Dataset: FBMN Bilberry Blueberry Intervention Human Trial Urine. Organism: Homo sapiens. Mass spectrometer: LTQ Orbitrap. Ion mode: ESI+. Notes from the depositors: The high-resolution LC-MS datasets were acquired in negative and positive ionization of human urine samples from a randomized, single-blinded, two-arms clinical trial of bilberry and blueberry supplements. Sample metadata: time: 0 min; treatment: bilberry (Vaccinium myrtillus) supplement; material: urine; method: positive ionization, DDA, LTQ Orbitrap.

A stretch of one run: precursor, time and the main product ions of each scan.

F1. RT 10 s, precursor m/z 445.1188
{"Mz": [429.0880, 341.3961, 262.7677, 191.8671, 191.9866, 143.0168, 343.2036, 192.0627, 191.9630, 191.8297],
 "abundance": [100, 47, 16, 16, 16, 15, 13, 13, 11, 10]}

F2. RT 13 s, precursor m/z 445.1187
{"Mz": [429.0873, 341.3741, 191.8448, 343.1964, 143.0203, 191.8088, 191.9256, 191.9727, 192.0009, 192.0490],
 "abundance": [100, 45, 16, 14, 14, 14, 13, 13, 12, 12]}

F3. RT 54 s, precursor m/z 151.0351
{"Mz": [125.0705, 112.0059, 135.0549, 92.0375, 92.0203, 92.0123, 92.0431, 53.8964, 69.0996, 92.0509],
 "abundance": [100, 31, 29, 22, 21, 21, 20, 19, 17, 15]}

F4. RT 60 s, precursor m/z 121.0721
{"Mz": [61.0392, 69.1007, 92.0510, 59.0681, 92.0179, 92.0567, 92.0138, 91.9953, 53.8978, 91.9881],
 "abundance": [100, 25, 21, 19, 17, 16, 14, 13, 13, 12]}

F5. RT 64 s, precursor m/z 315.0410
{"Mz": [201.9931, 192.0778, 91.9917, 143.0265, 92.0971, 191.9285, 92.0718, 91.9826, 152.0107, 191.9152],
 "abundance": [100, 21, 21, 18, 17, 16, 16, 15, 15, 15]}

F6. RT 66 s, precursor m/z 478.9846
{"Mz": [381.0190, 343.0638, 341.3918, 359.0370, 467.1290, 343.2024, 191.9015, 262.7627, 192.0960, 191.9458],
 "abundance": [100, 56, 31, 16, 15, 11, 10, 9, 8, 8]}

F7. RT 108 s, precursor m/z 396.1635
{"Mz": [283.1031, 151.0611, 378.1403, 192.0216, 191.8281, 143.0256, 192.0981, 191.9088, 191.8100, 191.9914],
 "abundance": [100, 69, 27, 10, 9, 9, 8, 8, 7, 6]}

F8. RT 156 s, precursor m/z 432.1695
{"Mz": [230.0953, 341.3925, 186.1054, 388.1802, 191.9577, 262.7642, 192.0173, 143.0305, 192.0956, 191.8848],
 "abundance": [100, 35, 34, 19, 15, 14, 12, 12, 12, 12]}

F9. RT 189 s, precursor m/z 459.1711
{"Mz": [326.1340, 283.0739, 197.0917, 341.4032, 194.0267, 441.1618, 191.9094, 191.8301, 143.0274, 343.1984],
 "abundance": [100, 44, 36, 29, 22, 15, 11, 11, 10, 9]}

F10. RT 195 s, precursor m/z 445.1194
{"Mz": [427.1707, 429.0885, 341.4130, 323.1604, 343.2102, 191.9439, 262.7720, 143.0222, 192.0303, 191.8344],
 "abundance": [100, 71, 32, 30, 13, 13, 10, 10, 9, 9]}

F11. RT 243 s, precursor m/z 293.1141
{"Mz": [247.1070, 182.0806, 275.1056, 263.0900, 275.0832, 276.0168, 165.0543, 91.9335, 107.0485, 167.0808],
 "abundance": [100, 26, 12, 9, 6, 3, 3, 3, 2, 2]}

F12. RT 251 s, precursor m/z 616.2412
{"Mz": [440.2096, 527.1934, 422.1987, 255.1739, 301.1795, 283.1681, 480.7140, 467.1326, 333.1516, 353.1796],
 "abundance": [100, 44, 43, 42, 40, 21, 18, 13, 11, 11]}

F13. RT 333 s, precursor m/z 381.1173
{"Mz": [205.0854, 341.4217, 91.9169, 91.8802, 91.8852, 191.8611, 343.1959, 143.0265, 91.9898, 191.8398],
 "abundance": [100, 26, 10, 8, 8, 8, 7, 7, 7, 7]}

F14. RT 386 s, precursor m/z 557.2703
{"Mz": [381.2379, 303.1953, 321.2057, 479.2268, 467.1214, 497.2371, 257.1902, 285.1835, 143.0283, 343.1941],
 "abundance": [100, 51, 27, 19, 15, 15, 11, 8, 8, 7]}

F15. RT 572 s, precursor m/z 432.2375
{"Mz": [387.1794, 353.1714, 343.2130, 191.8899, 173.0533, 262.7723, 143.0197, 281.1016, 369.1695, 191.7736],
 "abundance": [100, 14, 11, 10, 10, 9, 8, 7, 6, 6]}

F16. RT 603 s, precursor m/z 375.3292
{"Mz": [313.2367, 211.2050, 262.7527, 91.9646, 143.0286, 91.8617, 343.1863, 91.8934, 91.9531, 91.9121],
 "abundance": [100, 24, 4, 4, 4, 4, 3, 3, 3, 3]}

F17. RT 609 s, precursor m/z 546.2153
{"Mz": [505.1873, 523.1984, 467.1220, 343.1934, 143.0196, 474.8982, 262.7582, 191.7999, 191.8208, 316.8847],
 "abundance": [100, 24, 19, 10, 10, 10, 9, 8, 7, 7]}

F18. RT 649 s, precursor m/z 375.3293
{"Mz": [313.2366, 211.2050, 91.8799, 143.0225, 91.9362, 262.7619, 191.7789, 91.8886, 191.8548, 91.9107],
 "abundance": [100, 23, 14, 13, 12, 12, 12, 11, 11, 10]}

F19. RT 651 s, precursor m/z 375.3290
{"Mz": [313.2368, 211.2054, 143.0239, 343.1850, 91.8701, 91.9295, 191.8073, 91.8831, 91.9054, 262.7542],
 "abundance": [100, 18, 14, 11, 11, 9, 8, 8, 8, 8]}

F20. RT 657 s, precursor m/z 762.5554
{"Mz": [745.5291, 572.1064, 672.6503, 467.1215, 343.1897, 262.7545, 474.9011, 287.2557, 307.6696, 591.3610],
 "abundance": [100, 36, 34, 30, 18, 15, 14, 11, 11, 10]}

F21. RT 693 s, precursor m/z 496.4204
{"Mz": [479.3918, 467.1470, 343.2088, 262.7724, 143.0318, 316.7827, 191.8564, 156.9775, 348.8965, 191.7976],
 "abundance": [100, 30, 19, 18, 17, 12, 10, 10, 9, 8]}

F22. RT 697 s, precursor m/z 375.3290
{"Mz": [313.2370, 211.2054, 343.1946, 143.0292, 191.7872, 91.8915, 262.7584, 307.6677, 91.9087, 191.8359],
 "abundance": [100, 18, 14, 14, 13, 13, 12, 11, 10, 10]}

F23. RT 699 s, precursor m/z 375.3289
{"Mz": [313.2366, 91.8931, 143.0361, 91.9197, 191.7729, 211.2071, 343.2083, 262.7664, 91.9455, 91.8635],
 "abundance": [100, 19, 18, 18, 17, 17, 17, 15, 14, 14]}

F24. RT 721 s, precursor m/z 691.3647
{"Mz": [571.4161, 672.6553, 572.1002, 467.1242, 474.9357, 307.6680, 343.1941, 316.9366, 572.4218, 262.7575],
 "abundance": [100, 38, 36, 36, 18, 16, 15, 14, 14, 14]}
